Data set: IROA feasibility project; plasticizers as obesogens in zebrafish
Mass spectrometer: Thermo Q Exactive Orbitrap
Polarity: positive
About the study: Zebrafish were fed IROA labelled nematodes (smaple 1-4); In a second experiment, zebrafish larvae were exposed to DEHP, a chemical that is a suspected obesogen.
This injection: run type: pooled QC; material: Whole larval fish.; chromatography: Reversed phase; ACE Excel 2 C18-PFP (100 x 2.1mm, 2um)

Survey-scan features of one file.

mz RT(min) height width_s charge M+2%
86.071 0.92 3.0e5 1 - -
139.062 0.92 2.2e5 3 - -
160.071 0.93 2.0e5 2 - -
119.081 0.93 1.8e5 3 - -
391.284 0.93 1.7e5 13 - -
116.082 0.93 1.6e5 2 - -
173.092 0.93 8.1e5 3 - -
166.527 0.93 2.9e5 6 - -
82.026 0.93 2.8e5 6 - -
88.039 0.93 2.3e5 1 - -
146.081 0.93 2.3e5 3 - -
293.223 0.94 3.2e5 1 - -
163.109 0.94 9.6e5 2 - -
102.091 0.94 1.4e5 2 - -
168.033 0.94 2.7e5 3 - -
85.028 0.94 1.5e5 2 - -
91.027 0.95 3.9e5 10 - -
191.018 0.95 2.2e5 4 - -
184.094 0.95 5.0e5 3 - -
81.521 0.95 4.0e5 7 - -
126.022 0.95 1.6e5 2 - -
88.039 0.95 1.5e5 1 - -
89.034 0.95 1.4e5 4 - -
157.061 0.96 1.3e6 2 - -
323.217 0.96 1.2e6 2 1 -
110.009 0.96 2.0e5 9 - -
153.021 0.96 7.2e5 3 - -
200.068 0.96 2.7e5 3 - -
123.011 0.96 2.4e5 3 - -
299.158 0.96 2.1e5 3 - -
192.032 0.96 1.2e6 3 1 4
337.015 0.96 4.4e5 8 1 8
127.050 0.96 2.1e5 2 - -
279.192 0.97 2.7e5 2 1 -
219.098 0.97 1.6e5 3 - -
146.027 0.97 1.5e5 4 - -
143.081 0.98 7.7e5 3 - -
305.207 0.98 5.6e5 1 1 -
148.096 0.98 3.6e5 5 - -
109.521 0.98 3.6e5 3 - -
118.525 0.98 2.8e5 3 - -
103.039 0.99 1.1e6 2 1 -
185.042 0.99 7.0e5 2 - -
139.531 0.99 6.9e5 2 - -
143.031 0.99 3.0e5 4 - -
142.034 0.99 2.5e5 2 - -
180.086 0.99 2.3e5 3 1 -
97.029 0.99 2.2e5 7 - -
85.028 0.99 2.2e5 5 - -
151.039 0.99 2.0e5 2 2 -
145.049 0.99 1.6e5 5 - -
130.526 0.99 4.8e5 2 - -
257.161 0.99 2.7e5 2 1 -
204.044 0.99 5.1e5 2 1 5
167.013 1.00 2.9e5 7 - -
185.030 1.00 2.2e5 2 - -
162.997 1.00 1.9e5 5 - -
130.966 1.00 1.8e5 6 - -
127.039 1.00 1.6e5 5 - -
142.048 1.00 1.4e5 2 - -
247.202 1.01 1.8e5 3 1 -
82.537 1.01 1.6e5 9 - -
146.539 1.01 3.1e5 2 - -
212.113 1.01 2.4e5 2 - -
158.002 1.01 1.8e5 7 - -
182.057 1.02 6.2e5 4 - -
158.961 1.02 4.4e5 6 - -
217.068 1.02 2.5e5 3 - -
84.080 1.02 2.0e5 3 - -
128.019 1.02 3.1e5 8 1 -
102.970 1.02 1.7e5 7 - -
100.033 1.02 2.9e5 7 - -
139.982 1.03 5.2e5 5 - -
102.034 1.03 3.8e5 7 - -
182.984 1.03 1.1e6 6 1 17
146.044 1.03 5.6e5 3 - -
128.034 1.03 2.1e5 3 - -
148.977 1.03 1.5e5 6 - -
159.969 1.04 7.4e5 6 - -
188.091 1.04 2.6e5 3 1 -
122.019 1.04 2.3e5 8 - -
92.522 1.04 1.5e5 7 - -
229.130 1.04 5.6e5 2 1 -
157.011 1.04 2.8e5 3 - -
125.515 1.04 2.3e5 2 - -
128.070 1.04 2.3e5 3 1 -
116.510 1.04 2.2e5 2 - -
189.123 1.05 2.8e5 2 1 -
229.118 1.05 1.9e5 2 1 -
83.022 1.05 1.4e5 7 - -
232.129 1.05 1.4e5 2 1 -
130.050 1.06 2.3e5 6 - -
125.018 1.06 1.9e5 2 - -
148.060 1.06 1.1e6 2 1 -
179.022 1.06 5.9e5 3 1 -
106.050 1.06 3.2e5 2 - -
131.534 1.06 2.4e5 2 - -
220.049 1.06 2.3e5 3 - -
170.042 1.06 2.3e5 3 - -
97.033 1.06 1.9e5 3 - -
